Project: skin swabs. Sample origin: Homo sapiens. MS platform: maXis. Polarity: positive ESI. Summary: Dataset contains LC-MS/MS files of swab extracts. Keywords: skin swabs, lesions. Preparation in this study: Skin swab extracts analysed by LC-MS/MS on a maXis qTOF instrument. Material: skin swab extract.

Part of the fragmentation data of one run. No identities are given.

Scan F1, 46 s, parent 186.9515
STRONG, > 10 % at m/z 102.944, 117.959, 141.958, 145.930, 145.951, 159.968, 162.963, 163.940, 163.962, 164.961, 165.982, 181.947, 184.981, 186.952.

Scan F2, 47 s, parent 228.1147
STRONG, > 10 % at m/z 106.989, 128.987, 142.934, 142.968, 159.967, 181.106, 185.102, 226.136.

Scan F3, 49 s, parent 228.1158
STRONG, > 10 % at m/z 110.071, 228.119.
WEAK, ≤ 10 % at m/z 128.862, 128.947, 153.957, 163.937, 181.092, 204.961, 209.055.

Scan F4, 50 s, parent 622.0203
STRONG, > 10 % at m/z 540.006, 622.028.
WEAK, ≤ 10 % at m/z 179.093, 248.909, 289.947, 311.942, 313.870, 351.963, 375.952, 413.970, 475.976, 515.572, 522.214, 558.005.

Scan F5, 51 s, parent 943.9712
STRONG, > 10 % at m/z 229.129, 284.869, 442.751, 450.013, 550.640, 586.690, 675.725, 733.899, 738.095, 755.404, 791.153, 845.632, 869.129, 903.902.

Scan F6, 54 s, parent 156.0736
STRONG, > 10 % at m/z 156.075.
WEAK, ≤ 10 % at m/z 141.051.

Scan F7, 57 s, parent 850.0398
STRONG, > 10 % at m/z 228.125, 345.038, 386.721, 451.945, 554.010, 563.963, 671.443, 676.002, 704.764, 706.092, 729.726, 739.061, 808.001, 850.048.

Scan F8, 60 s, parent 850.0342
STRONG, > 10 % at m/z 228.124, 229.124, 307.971, 320.920, 403.955, 490.010, 495.727, 563.979, 596.910, 607.535, 685.916, 808.013, 809.019, 850.038.

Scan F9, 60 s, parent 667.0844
STRONG, > 10 % at m/z 274.946, 339.023, 351.782, 374.165, 450.745, 461.996, 483.970, 539.994, 540.036, 622.020, 623.021.
WEAK, ≤ 10 % at m/z 227.962, 409.138, 475.990.

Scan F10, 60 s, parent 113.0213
STRONG, > 10 % at m/z 86.061, 113.020.

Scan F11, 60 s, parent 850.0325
STRONG, > 10 % at m/z 201.011, 228.114, 248.925, 271.925, 290.913, 299.919, 326.947, 397.990, 437.093, 462.015, 543.966, 649.191, 807.999, 850.039.

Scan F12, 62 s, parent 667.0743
STRONG, > 10 % at m/z 164.915, 228.114, 336.897, 478.022, 568.902, 604.798, 622.027.
WEAK, ≤ 10 % at m/z 267.953, 412.979, 461.997, 527.796, 561.128, 592.718, 595.681.

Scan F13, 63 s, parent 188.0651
STRONG, > 10 % at m/z 102.048, 146.059, 165.108.

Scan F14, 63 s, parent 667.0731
STRONG, > 10 % at m/z 228.116, 243.943, 289.997, 351.962, 368.036, 461.994, 470.358, 475.991, 503.902, 622.031, 622.103, 622.209, 622.287, 623.033.

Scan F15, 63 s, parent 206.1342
STRONG, > 10 % at m/z 188.070, 206.138.
WEAK, ≤ 10 % at m/z 76.073, 132.081, 144.080, 146.058, 159.091, 170.117, 188.040, 188.126, 189.070.

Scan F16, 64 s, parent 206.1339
STRONG, > 10 % at m/z 188.070, 189.070.
WEAK, ≤ 10 % at m/z 102.054, 103.074, 146.061, 159.091, 170.115.

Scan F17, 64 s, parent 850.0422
STRONG, > 10 % at m/z 228.116, 248.912, 425.825, 514.878, 561.907, 621.176, 668.524, 676.969, 683.910, 754.620, 807.998, 808.992, 809.039, 850.047.

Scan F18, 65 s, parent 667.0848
STRONG, > 10 % at m/z 250.898, 341.993, 443.104, 540.003, 622.023.
WEAK, ≤ 10 % at m/z 167.997, 249.064, 254.931, 284.878, 321.915, 331.956, 544.961, 620.151, 623.028.

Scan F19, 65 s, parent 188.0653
STRONG, > 10 % at m/z 84.960, 119.975, 145.102, 146.054, 147.058, 159.962, 163.964, 170.060, 170.109.

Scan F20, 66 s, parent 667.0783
STRONG, > 10 % at m/z 215.911, 388.919, 392.922, 477.994, 510.568, 540.006, 557.686, 622.024, 623.026, 624.036.
WEAK, ≤ 10 % at m/z 228.123, 308.942, 452.729, 559.031.

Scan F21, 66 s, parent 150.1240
STRONG, > 10 % at m/z 91.057, 119.082, 131.999, 150.125.
WEAK, ≤ 10 % at m/z 133.897.

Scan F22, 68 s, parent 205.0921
STRONG, > 10 % at m/z 146.058, 188.069, 189.071, 205.095.
WEAK, ≤ 10 % at m/z 76.073, 118.064, 132.078, 144.077, 147.061, 159.089.

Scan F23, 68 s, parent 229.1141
STRONG, > 10 % at m/z 118.087, 183.109, 211.055, 229.117.

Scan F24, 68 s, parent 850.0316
STRONG, > 10 % at m/z 143.050, 231.127, 299.918, 378.944, 574.007, 607.257, 608.964, 635.970, 675.975, 739.057, 807.999, 809.059.
WEAK, ≤ 10 % at m/z 228.110, 249.059.

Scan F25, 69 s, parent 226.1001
STRONG, > 10 % at m/z 96.081, 145.930, 167.063, 183.104, 184.966, 186.964, 193.155, 209.170, 210.038.

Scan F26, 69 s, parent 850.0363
STRONG, > 10 % at m/z 228.122, 348.970, 391.937, 431.951, 440.719, 448.735, 451.955, 496.919, 518.893, 568.900, 585.414, 807.992, 808.042, 814.425.

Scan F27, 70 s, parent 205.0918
STRONG, > 10 % at m/z 146.059, 188.068, 189.074, 205.093.
WEAK, ≤ 10 % at m/z 118.062, 144.079, 147.065, 159.088, 170.057, 186.956.

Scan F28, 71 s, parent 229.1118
STRONG, > 10 % at m/z 95.082, 112.072, 181.945, 183.083, 183.109, 184.112, 224.135, 227.165.
WEAK, ≤ 10 % at m/z 141.958.

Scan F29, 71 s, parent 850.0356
STRONG, > 10 % at m/z 205.093, 243.052, 380.931, 498.893, 541.159, 564.045, 564.962, 635.958, 662.811, 675.974, 716.987, 807.992, 808.994, 850.045.

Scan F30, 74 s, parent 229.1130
STRONG, > 10 % at m/z 86.106, 118.089, 183.110, 183.991, 186.956, 204.963, 210.170, 211.101, 212.166, 213.076, 227.078, 229.117.
WEAK, ≤ 10 % at m/z 141.952.

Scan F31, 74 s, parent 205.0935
STRONG, > 10 % at m/z 146.055, 188.068, 205.096.
WEAK, ≤ 10 % at m/z 159.089, 170.058, 188.135, 189.069.

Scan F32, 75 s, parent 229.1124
STRONG, > 10 % at m/z 118.079, 130.956, 155.122, 159.958, 183.114, 204.968, 212.098.

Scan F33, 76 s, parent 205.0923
STRONG, > 10 % at m/z 146.055, 188.069, 189.072.
WEAK, ≤ 10 % at m/z 144.076, 159.086, 170.055, 186.111, 188.118.

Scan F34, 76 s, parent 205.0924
STRONG, > 10 % at m/z 188.068, 189.072, 205.096.
WEAK, ≤ 10 % at m/z 114.091, 118.065, 144.078, 146.058, 159.086, 186.951, 188.126.

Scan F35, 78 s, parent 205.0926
STRONG, > 10 % at m/z 188.068, 189.070, 205.092.
WEAK, ≤ 10 % at m/z 144.081, 146.061, 147.062, 159.088, 170.060.

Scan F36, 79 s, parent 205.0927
STRONG, > 10 % at m/z 146.057, 188.068, 189.071, 205.093.
WEAK, ≤ 10 % at m/z 144.079, 159.087, 170.057, 188.128.

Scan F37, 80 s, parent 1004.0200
STRONG, > 10 % at m/z 373.989, 494.127, 531.040, 548.787, 571.763, 594.908, 702.437, 771.354, 785.304, 833.007, 844.940, 944.012, 945.135, 959.947.

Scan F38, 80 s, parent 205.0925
STRONG, > 10 % at m/z 146.056, 188.068, 189.071, 205.096.
WEAK, ≤ 10 % at m/z 159.089, 170.056, 188.130.

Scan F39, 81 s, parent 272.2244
STRONG, > 10 % at m/z 209.159, 227.172, 237.220, 253.204, 255.151.
WEAK, ≤ 10 % at m/z 225.042.

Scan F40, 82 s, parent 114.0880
STRONG, > 10 % at m/z 113.019, 113.049, 113.962, 114.088.
WEAK, ≤ 10 % at m/z 114.139.

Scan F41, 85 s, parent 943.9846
STRONG, > 10 % at m/z 229.130, 250.068, 311.108, 337.044, 676.813, 686.850, 688.005, 704.183, 739.823, 754.747, 826.965, 853.377, 943.988.
WEAK, ≤ 10 % at m/z 432.891.

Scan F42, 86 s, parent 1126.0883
STRONG, > 10 % at m/z 188.073, 189.076, 205.045, 205.094, 833.152, 922.001, 922.036.
WEAK, ≤ 10 % at m/z 146.060, 755.001, 771.524, 827.668, 938.388, 997.317, 1091.177.

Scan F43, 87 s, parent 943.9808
STRONG, > 10 % at m/z 227.088, 228.111, 290.050, 373.870, 424.940, 443.763, 526.953, 563.430, 591.875, 752.807, 760.097, 768.151, 812.027, 943.971.

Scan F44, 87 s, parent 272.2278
STRONG, > 10 % at m/z 227.173, 227.220, 228.171, 230.895, 255.248.

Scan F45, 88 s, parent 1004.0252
STRONG, > 10 % at m/z 181.076, 223.056, 513.152, 804.353, 809.196, 923.425, 943.992, 945.028, 945.992.
WEAK, ≤ 10 % at m/z 404.823, 627.032, 651.003, 800.121, 944.977.

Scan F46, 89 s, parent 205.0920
STRONG, > 10 % at m/z 76.074, 146.056, 164.078, 174.102, 177.142, 186.108, 188.038, 188.068, 188.124.
WEAK, ≤ 10 % at m/z 159.084, 160.070, 170.117, 192.830.

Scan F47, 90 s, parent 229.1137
STRONG, > 10 % at m/z 97.991, 116.071, 117.089, 118.082, 132.884, 183.111, 184.118.
WEAK, ≤ 10 % at m/z 86.100, 167.139, 186.959.

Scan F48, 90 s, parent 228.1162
STRONG, > 10 % at m/z 114.090, 116.065, 118.083, 133.057, 183.108, 184.112, 186.957, 228.118.

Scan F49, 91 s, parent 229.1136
STRONG, > 10 % at m/z 118.084, 183.109, 186.956, 211.103, 229.116.

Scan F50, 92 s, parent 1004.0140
STRONG, > 10 % at m/z 228.099, 275.078, 516.734, 538.779, 540.663, 546.744, 701.661, 726.156, 842.584, 938.759, 943.991, 944.050, 945.002, 950.653.

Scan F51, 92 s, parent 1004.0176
STRONG, > 10 % at m/z 341.950, 564.998, 579.086, 885.145, 915.367, 943.993, 945.000.
WEAK, ≤ 10 % at m/z 541.699, 564.886, 759.100, 768.965, 848.914, 943.847, 946.010.

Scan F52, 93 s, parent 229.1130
STRONG, > 10 % at m/z 84.041, 116.069, 118.084, 183.110, 229.116.
WEAK, ≤ 10 % at m/z 119.086, 129.051, 136.117, 163.938, 182.982, 184.116, 186.957, 211.109, 211.120.

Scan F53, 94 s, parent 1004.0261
STRONG, > 10 % at m/z 228.119, 456.926, 633.074, 774.102, 829.658, 943.986, 944.975.
WEAK, ≤ 10 % at m/z 673.848, 733.637, 786.671, 797.897, 887.292, 943.847, 945.039.

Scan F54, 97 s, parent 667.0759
STRONG, > 10 % at m/z 380.887, 540.000, 622.034, 623.016.
WEAK, ≤ 10 % at m/z 149.030, 222.988, 228.906, 289.041, 455.981, 535.981, 538.009, 550.966, 582.029, 624.101.

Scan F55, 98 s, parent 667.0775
STRONG, > 10 % at m/z 246.986, 622.027, 623.044.
WEAK, ≤ 10 % at m/z 216.994, 270.989, 274.932, 287.987, 325.122, 430.975, 475.979, 530.743, 540.031, 621.769, 624.532.

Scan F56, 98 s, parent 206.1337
STRONG, > 10 % at m/z 188.069, 206.137.
WEAK, ≤ 10 % at m/z 76.074, 102.054, 103.054, 115.071, 146.058, 175.112, 178.995, 186.959, 187.044, 187.774, 188.129.

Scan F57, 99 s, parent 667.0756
STRONG, > 10 % at m/z 248.978, 439.002, 622.034, 623.047.
WEAK, ≤ 10 % at m/z 250.992, 330.935, 331.945, 351.965, 370.956, 384.047, 412.217, 536.078, 551.126, 558.000.

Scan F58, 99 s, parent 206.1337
STRONG, > 10 % at m/z 188.068, 188.123, 206.136.
WEAK, ≤ 10 % at m/z 170.115, 189.177.

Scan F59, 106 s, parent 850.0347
STRONG, > 10 % at m/z 112.032, 228.115, 253.109, 297.966, 348.967, 635.974, 638.987, 675.564, 696.348, 696.992, 711.854, 807.873, 808.015, 810.006.

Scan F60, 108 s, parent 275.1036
STRONG, > 10 % at m/z 121.099, 196.852, 217.107, 221.116, 241.124, 241.181, 259.035, 259.135.

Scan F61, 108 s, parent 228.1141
STRONG, > 10 % at m/z 100.107, 114.969, 163.961, 187.029, 211.090.

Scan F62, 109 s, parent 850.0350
STRONG, > 10 % at m/z 414.891, 510.179, 524.951, 528.952, 531.993, 543.953, 619.812, 642.032, 655.978, 676.979, 694.987, 808.010, 808.101, 832.308.

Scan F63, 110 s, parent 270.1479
STRONG, > 10 % at m/z 103.037, 131.068, 133.086, 147.065, 151.092, 176.972, 199.167, 207.120, 239.153, 253.127, 268.211.
WEAK, ≤ 10 % at m/z 226.074, 254.135.

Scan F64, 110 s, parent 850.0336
STRONG, > 10 % at m/z 248.917, 292.334, 304.086, 319.937, 328.981, 377.984, 410.983, 417.798, 503.047, 560.656, 678.003, 808.001, 809.999, 850.043.

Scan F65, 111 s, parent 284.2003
STRONG, > 10 % at m/z 133.081, 239.148, 284.204.
WEAK, ≤ 10 % at m/z 99.121, 100.108, 101.071, 111.018, 166.918, 177.164, 225.163, 240.260, 241.915, 247.240, 266.162.

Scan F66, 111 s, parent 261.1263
STRONG, > 10 % at m/z 261.129.
WEAK, ≤ 10 % at m/z 135.000, 205.020.

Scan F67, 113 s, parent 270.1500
STRONG, > 10 % at m/z 89.057, 103.038, 107.082, 133.078, 163.093, 172.129, 201.041, 207.120, 216.974, 227.190, 235.116, 249.009, 253.128, 254.127.

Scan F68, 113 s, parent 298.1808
STRONG, > 10 % at m/z 89.058, 116.069, 147.067, 164.978, 183.027, 235.112, 236.117, 253.128, 254.129, 257.248, 276.075, 281.143, 283.164, 298.179.

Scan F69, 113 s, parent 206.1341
STRONG, > 10 % at m/z 76.078, 186.956, 206.136.
WEAK, ≤ 10 % at m/z 121.081, 146.060, 170.117, 176.968, 188.129, 189.135, 197.005.

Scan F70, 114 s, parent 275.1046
STRONG, > 10 % at m/z 234.943, 275.107.
WEAK, ≤ 10 % at m/z 154.988, 176.832, 201.871, 211.120, 216.116, 220.130, 256.084, 260.323.

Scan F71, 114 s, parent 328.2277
STRONG, > 10 % at m/z 178.889, 186.039, 221.932, 256.034, 267.146, 283.174, 284.178, 297.124, 306.043, 311.148, 326.327, 328.228.
WEAK, ≤ 10 % at m/z 247.114.

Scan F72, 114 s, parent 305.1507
STRONG, > 10 % at m/z 173.156, 232.987, 245.156, 259.247, 270.894, 278.069, 289.267, 303.120.

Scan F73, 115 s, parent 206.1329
STRONG, > 10 % at m/z 102.051, 170.108, 188.124, 206.133.

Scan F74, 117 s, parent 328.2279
STRONG, > 10 % at m/z 95.048, 112.084, 162.960, 183.113, 245.001, 247.117, 283.173, 284.180, 292.179, 310.179, 311.181, 328.231.
WEAK, ≤ 10 % at m/z 246.102, 266.016.

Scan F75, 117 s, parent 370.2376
STRONG, > 10 % at m/z 149.016, 156.072, 161.089, 185.042, 237.076, 270.139, 290.174, 311.157, 324.198, 324.914, 332.871, 333.108, 337.201, 354.200.

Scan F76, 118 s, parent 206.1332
STRONG, > 10 % at m/z 188.136, 206.137.
WEAK, ≤ 10 % at m/z 143.997, 145.927, 163.936, 171.913, 172.115.

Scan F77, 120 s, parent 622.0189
STRONG, > 10 % at m/z 540.000, 622.025.
WEAK, ≤ 10 % at m/z 226.100, 247.911, 288.922, 292.937, 351.955, 381.975, 395.972, 410.048, 475.985, 476.000, 540.102, 558.118.

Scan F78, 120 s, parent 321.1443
STRONG, > 10 % at m/z 189.026, 207.057, 303.140, 304.147, 319.129.

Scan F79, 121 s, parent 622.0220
STRONG, > 10 % at m/z 289.937, 354.955, 477.976, 539.997, 622.027.
WEAK, ≤ 10 % at m/z 166.935, 206.928, 225.946, 228.955, 282.112, 309.961, 353.957, 495.031, 558.037.

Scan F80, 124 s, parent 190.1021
STRONG, > 10 % at m/z 105.936, 118.084, 144.097, 145.104, 148.927, 167.974, 169.992, 172.071, 172.098, 190.105.
WEAK, ≤ 10 % at m/z 166.959, 173.094, 174.105.

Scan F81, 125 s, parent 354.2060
STRONG, > 10 % at m/z 145.104, 150.121, 187.082, 204.116, 204.148, 248.147, 249.153, 266.889, 310.182, 324.200, 336.192, 336.220.
WEAK, ≤ 10 % at m/z 311.700.

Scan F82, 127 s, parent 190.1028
STRONG, > 10 % at m/z 144.100, 145.101, 172.094, 190.105.
WEAK, ≤ 10 % at m/z 118.083, 125.987, 149.955, 149.969, 172.040, 173.104.

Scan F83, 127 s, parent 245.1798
STRONG, > 10 % at m/z 86.094, 187.140, 205.121, 227.194.

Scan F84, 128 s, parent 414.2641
STRONG, > 10 % at m/z 352.193, 398.211, 414.265.
WEAK, ≤ 10 % at m/z 172.053, 191.062, 221.157, 279.163, 366.015, 370.190, 378.181, 400.227.

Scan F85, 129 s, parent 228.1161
STRONG, > 10 % at m/z 135.108, 204.963, 228.118.
WEAK, ≤ 10 % at m/z 171.128.

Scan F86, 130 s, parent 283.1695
STRONG, > 10 % at m/z 89.056, 133.083, 177.110, 283.173.
WEAK, ≤ 10 % at m/z 90.060, 170.070, 178.113, 195.124, 197.008, 204.980, 221.138, 241.225, 242.090, 265.168.

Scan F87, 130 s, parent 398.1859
STRONG, > 10 % at m/z 308.195, 352.187, 354.207, 354.228, 398.189.
WEAK, ≤ 10 % at m/z 110.068, 178.949, 181.123, 219.146, 223.110, 244.171, 292.173, 309.188, 324.188.

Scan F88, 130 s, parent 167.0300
STRONG, > 10 % at m/z 84.957, 117.079, 121.031, 131.112, 149.023, 149.114, 149.968, 167.031.
WEAK, ≤ 10 % at m/z 91.071.

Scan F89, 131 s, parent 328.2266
STRONG, > 10 % at m/z 133.082, 283.175, 284.173, 310.184, 328.230.
WEAK, ≤ 10 % at m/z 89.061, 177.101, 194.999, 204.090, 217.985, 235.238, 265.178, 285.171, 297.144.

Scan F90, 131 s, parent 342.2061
STRONG, > 10 % at m/z 123.077, 177.107, 191.089, 297.151, 342.209.
WEAK, ≤ 10 % at m/z 121.036, 130.086, 216.123, 239.149, 279.146, 298.129, 298.193, 307.197, 318.979.

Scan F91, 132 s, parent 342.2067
STRONG, > 10 % at m/z 82.946, 133.088, 134.087, 147.066, 151.094, 178.107, 220.126, 231.059, 251.148, 284.129, 297.152, 298.161, 340.206, 342.211.
